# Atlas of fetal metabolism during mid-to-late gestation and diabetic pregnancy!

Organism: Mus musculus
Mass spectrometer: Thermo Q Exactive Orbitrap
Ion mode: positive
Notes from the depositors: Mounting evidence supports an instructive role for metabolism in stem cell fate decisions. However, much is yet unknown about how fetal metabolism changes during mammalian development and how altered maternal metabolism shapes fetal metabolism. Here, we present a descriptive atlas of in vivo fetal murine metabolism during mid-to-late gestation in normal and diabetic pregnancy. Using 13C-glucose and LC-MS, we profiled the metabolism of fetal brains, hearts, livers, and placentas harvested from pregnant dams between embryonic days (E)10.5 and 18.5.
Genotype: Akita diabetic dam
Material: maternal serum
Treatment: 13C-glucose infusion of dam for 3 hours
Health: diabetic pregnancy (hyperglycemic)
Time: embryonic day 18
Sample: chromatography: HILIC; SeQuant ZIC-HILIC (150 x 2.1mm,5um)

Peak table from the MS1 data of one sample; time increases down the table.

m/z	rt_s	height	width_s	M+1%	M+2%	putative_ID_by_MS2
975.139	479	1.1e6	15	40	23
330.980	479	9.1e5	18	-	-
71.678	479	6.9e5	15	-	-
645.604	479	6.3e5	12	45	-
331.103	479	5.7e5	15	-	-
498.057	479	5.5e5	21	-	-
73.273	479	4.7e5	24	-	-
102.054	479	4.1e5	24	-	-
315.066	482	9.3e7	19	23	13
629.125	482	4.4e6	16	47	32
293.153	482	1.7e6	21	10	-
293.110	482	1.2e6	24	-	-
293.226	482	9.6e5	27	10	-
148.060	482	7.7e5	21	-	-
959.162	482	7.2e5	15	60	47
76.040	482	6.3e5	13	-	-
293.065	482	6.1e5	27	-	-
323.055	482	4.4e5	18	31	-
637.114	482	4.0e5	12	80	-
499.057	485	8.9e5	16	15	-
184.073	485	8.8e5	25	-	-	C5H15NO4P [M]+
315.047	485	6.5e5	19	-	-
315.129	485	6.1e5	21	22	-
315.051	485	5.9e5	9	-	-
497.055	485	4.3e5	9	-	-
176.103	492	2.2e7	19	20	6	Citrulline, C6H13N3O3 [M+H]+
159.076	492	3.2e6	19	19	5	C6H11N2O3+
162.076	492	1.9e6	19	7	31
118.061	494	6.8e5	16	6	-
176.055	494	6.7e5	22	8	-
355.010	498	1.4e6	19	-	-
357.007	498	7.7e5	15	20	64
317.055	498	6.1e5	19	13	-
354.011	501	9.7e5	15	-	-
235.092	504	1.4e7	22	9	1
276.118	504	3.0e6	16	28	18	C10H18N3O6+
349.016	507	2.4e6	16	-	-
192.032	507	1.6e6	19	13	6
350.014	507	1.2e6	16	-	-
351.011	507	8.5e5	16	13	14
241.030	514	2.0e6	19	5	8	Cystine, C6H12N2O4S2 [M+H]+
126.102	517	2.2e6	19	6	-	C6H12N3+
176.066	517	7.1e5	16	11	-
372.189	520	1.3e6	26	-	-
104.071	523	7.4e5	54	5	-	C4H10NO2+
309.165	523	6.4e5	16	26	12	C12H25N2O7+
377.144	523	5.0e5	19	-	-
315.078	526	8.9e6	48	11	2
223.074	536	4.0e5	16	-	-
293.109	546	1.5e6	16	12	-
192.050	549	1.5e6	16	7	-
293.083	549	1.1e6	16	-	-
511.020	555	4.1e5	41	21	12
104.107	567	8.4e6	12	-	-
337.171	567	1.1e6	15	28	15
309.165	567	9.1e5	18	25	14
413.043	570	7.0e5	50	21	12
104.107	576	1.0e7	15	6	-
427.094	576	5.9e5	15	-	-
178.133	580	3.5e6	37	10	-
175.144	580	1.8e6	15	9	-
645.102	583	5.3e5	21	42	21
629.125	583	4.9e5	24	46	32
315.066	586	2.6e7	22	20	14
331.043	586	1.1e7	22	11	2
293.085	586	7.9e6	18	-	-
372.069	586	9.7e5	22	16	-
293.096	589	5.1e8	15	11	2	EDTA, C10H16N2O8 [M+H]+
160.060	589	3.1e6	15	5	-	C6H10NO4+
73.274	589	9.9e5	15	-	-
102.054	589	8.6e5	9	-	-
292.964	592	4.3e6	15	10	-
293.151	592	3.9e6	15	11	-
607.156	592	3.4e6	18	31	17
293.046	592	2.3e6	19	12	-
471.004	592	1.8e6	25	12	14
623.133	592	1.4e6	15	30	6
293.224	592	1.3e6	19	-	-
585.184	592	6.8e5	19	23	-	C20H33N4O16+
132.065	592	6.6e5	19	-	-	C5H10NO3+
429.977	592	4.9e5	21	15	15
293.080	595	3.5e6	21	-	-
293.060	595	6.2e5	22	-	-
722.068	595	4.5e5	19	24	-
315.078	601	1.2e7	53	11	2
203.150	601	3.9e6	16	8	-	C8H19N4O2+
100.112	614	9.1e5	30	7	-	C6H14N+
194.128	618	1.9e6	34	10	-
212.138	621	2.5e6	27	11	-
309.092	621	4.6e5	17	10	-
248.021	628	8.0e5	17	-	-
133.027	628	4.8e5	17	-	-
189.159	642	2.0e6	20	9	-	C9H21N2O2+
210.060	645	8.6e6	16	21	10	Citric acid, C6H8O7 [M+NH4]+
193.034	645	8.8e5	16	20	10	Citric acid, C6H8O7 [M+H]+
265.130	645	6.7e5	39	12	31
315.079	645	5.0e5	26	10	2	C10H16N2NaO8+
215.015	648	1.1e7	16	21	11
407.042	648	1.1e6	16	41	28
230.989	648	9.9e5	16	21	10
147.028	648	4.3e5	16	15	9
191.138	651	1.2e6	16	8	1
133.097	661	7.0e6	20	0	2
116.071	661	1.6e6	20	8	2	C5H9NO2 [M+H]+
115.087	661	6.3e5	20	8	2
134.100	661	6.2e5	20	-	-
161.128	685	5.0e6	21	8	-	N-Methyllysine, C7H16N2O2 [M+H]+
137.071	720	1.2e6	27	8	-
147.065	720	7.5e5	27	8	-
147.130	720	4.7e5	20	9	-
147.093	723	9.1e5	17	7	-
147.159	723	6.1e5	23	7	-
147.112	727	9.0e7	20	7	-
130.086	727	5.9e6	20	8	1	C6H12NO2+
293.217	727	4.5e6	20	12	1
169.094	727	2.6e6	30	-	-
358.199	727	1.9e6	23	13	4
247.164	727	8.5e5	44	11	-
315.199	727	7.3e5	23	13	-
191.102	727	5.9e5	20	6	-	C7H15N2O4+
147.161	730	7.1e5	16	6	-
148.109	730	6.9e5	23	6	-
212.094	733	5.0e6	267	8	-	C7H18NO4S+
147.094	733	7.9e5	20	8	-
175.118	740	4.2e6	10	-	-
175.118	756	4.3e7	23	8	1
197.100	756	8.3e5	23	7	1	Arginine, C6H14N4O2 [M+Na]+
349.229	756	4.3e5	16	12	-	C12H29N8O4+
176.116	760	6.2e5	26	14	-
189.134	783	3.6e6	24	8	-	Homoarginine, C7H16N4O2 [M+H]+
158.103	864	6.0e5	32	5	1
104.071	868	4.9e5	213	-	-
168.945	976	1.4e6	17	-	-
234.076	993	4.1e5	256	8	-
128.968	996	8.0e5	22	-	-
128.993	996	4.7e5	16	-	-
128.959	996	4.6e5	19	-	-
128.953	1000	7.2e7	26	1	1
168.945	1000	3.9e7	26	1	1
234.917	1000	2.1e7	22	2	1
296.917	1000	1.4e7	22	4	2
274.909	1000	1.2e7	22	2	1
318.899	1000	1.1e7	22	4	2
380.899	1000	7.7e6	22	5	2
526.881	1000	6.0e6	19	7	4
274.935	1000	5.6e6	26	4	2
358.917	1000	5.3e6	22	5	3
212.935	1000	4.7e6	22	3	1
340.881	1000	4.7e6	22	4	2
402.881	1000	3.7e6	22	4	3
464.881	1000	3.5e6	19	6	3
548.863	1000	3.3e6	19	6	4
252.927	1000	3.0e6	22	3	2
106.972	1000	2.9e6	29	1	-
486.863	1000	2.7e6	19	6	3
632.845	1000	2.5e6	19	11	4
610.863	1000	2.2e6	19	8	6
380.873	1000	2.2e6	19	3	2
716.827	1000	2.2e6	19	10	4
424.863	1000	2.1e6	19	5	3
442.899	1000	2.0e6	22	7	3
694.845	1000	1.7e6	19	8	6
570.845	1000	1.6e6	19	8	4
446.845	1000	1.5e6	19	5	3
800.809	1000	1.4e6	19	13	5
654.827	1000	1.2e6	19	9	5
778.827	1000	1.0e6	19	11	8
884.791	1000	8.8e5	19	15	5
208.938	1000	8.2e5	22	-	-
508.845	1000	8.1e5	19	7	-
738.809	1000	6.7e5	19	12	7
674.836	1000	6.2e5	19	13	-
676.809	1000	6.1e5	19	8	-
592.827	1000	6.0e5	19	11	-
590.854	1000	5.6e5	19	-	-
663.845	1000	5.3e5	19	12	-
621.854	1000	5.2e5	19	13	-
705.836	1000	4.7e5	19	15	-
486.837	1000	4.6e5	19	-	-
530.827	1000	4.6e5	19	-	-
968.773	1000	4.4e5	19	15	-
552.809	1000	4.3e5	19	-	-
862.810	1000	4.1e5	19	12	-
758.819	1000	4.1e5	19	-	-
128.992	1003	7.0e5	26	-	-
128.914	1003	6.9e5	26	-	-
128.937	1006	8.1e5	32	-	-
542.855	1009	1.3e6	16	8	9
564.837	1009	7.3e5	16	-	-
480.855	1009	7.2e5	16	-	-
648.819	1009	5.9e5	13	-	-
626.837	1009	5.1e5	16	-	-
502.837	1009	5.0e5	13	-	-
396.847	1009	4.9e5	16	-	-
732.801	1009	4.1e5	13	-	-
184.919	1012	9.6e6	16	1	6
250.891	1012	5.6e6	13	2	7
312.891	1012	3.2e6	16	4	6
290.883	1012	2.5e6	16	-	-
334.873	1012	2.1e6	16	4	6
